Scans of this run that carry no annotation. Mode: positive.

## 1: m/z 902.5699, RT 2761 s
227.2422 5
287.0483 3
717.6045 7
718.5699 4
719.5906 15
726.5271 6
814.8646 4
815.5874 6
816.7395 3
842.5397 18
843.4917 100
844.0948 3
845.0363 2
884.5984 6

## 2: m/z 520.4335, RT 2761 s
121.1460 11
211.0746 18
227.1653 12
254.0744 22
306.2590 26
394.4166 12
414.3672 37
448.3561 19
458.3497 8
460.4861 19
462.0922 62
474.3403 11
492.7019 22
504.0203 100

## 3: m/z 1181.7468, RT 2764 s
316.2175 17
384.3213 14
433.3690 30
439.3734 29
457.4180 7
533.3108 100
559.5375 16
793.5721 12
823.6265 14
889.9795 33
1073.6631 23
1122.9823 22
1134.3750 33

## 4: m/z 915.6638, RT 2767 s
469.2638 80
470.0913 7
636.3602 4
673.7831 7
730.4553 8
759.5938 6
828.5829 4
829.3940 5
855.7677 7
857.3477 9
897.5564 27
898.6438 10
914.0651 14
915.6646 100

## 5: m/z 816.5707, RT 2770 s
95.0856 7
105.0697 3
119.0853 4
121.1006 3
184.0729 21
198.9737 100
199.9773 8
203.1785 7
216.9838 8
313.2729 45
367.2831 3
538.2615 5
599.5021 34
742.4412 4

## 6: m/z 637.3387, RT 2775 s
337.1977 2
367.2672 3
368.1598 2
375.1506 6
376.1685 7
431.1073 19
432.1942 20
581.2828 100
582.5142 4

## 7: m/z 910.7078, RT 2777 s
283.1386 5
311.3549 6
648.6212 7
650.6328 17
692.4774 4
725.5612 100
726.3516 4
727.3890 20
758.8014 4
812.6477 7
823.3596 7
851.2751 29
852.5428 15
892.6346 3

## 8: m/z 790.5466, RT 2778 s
365.1520 3
366.9329 3
433.2276 3
463.3324 8
465.4628 4
509.3007 10
649.5669 100
650.7297 3
692.8770 3
703.2717 3
734.4409 3
747.6011 4
772.6211 11
786.0311 4

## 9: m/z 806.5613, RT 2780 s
184.0189 100
185.0336 32
186.1088 11
336.0071 3
341.3718 5
370.1299 19
517.4863 4
588.3328 41
621.6028 13
665.5287 80
719.5258 8
763.5745 4
788.6768 24
798.0292 7

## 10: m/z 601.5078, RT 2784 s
135.0762 12
159.1200 12
191.1599 11
263.2149 11
265.2975 35
267.2552 15
270.1632 11
313.3158 70
314.2855 100
315.3221 64
509.5699 11
527.5899 18
583.5521 37
584.3166 14

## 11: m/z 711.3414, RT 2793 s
95.0853 5
233.0811 7
252.2673 9
264.2679 100
264.9869 7
265.2720 18
282.2813 7
293.0992 7
373.1571 9
532.5456 6
548.5472 5
554.2999 5
592.3618 12
648.4207 15

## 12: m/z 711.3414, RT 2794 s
205.2581 49
264.2292 89
265.2048 72
353.4073 87
429.2862 42
455.1920 67
530.5183 100
531.6283 81
533.7213 57
538.4615 40
548.5209 86
612.6744 84
613.6779 41
669.4241 57

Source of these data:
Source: Mus musculus
Mass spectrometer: LTQ Orbitrap Velos
Study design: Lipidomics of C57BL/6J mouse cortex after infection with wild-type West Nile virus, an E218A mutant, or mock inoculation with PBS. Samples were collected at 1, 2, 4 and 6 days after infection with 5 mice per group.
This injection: strain: C57BL/6J; treatment: West Nile virus E218A mutant; material: brain cortex; extract: MPLEx chloroform/methanol, lipid phase; method: LC-MS/MS lipidomics, positive mode, C18 150 mm; time: 6 days
Project: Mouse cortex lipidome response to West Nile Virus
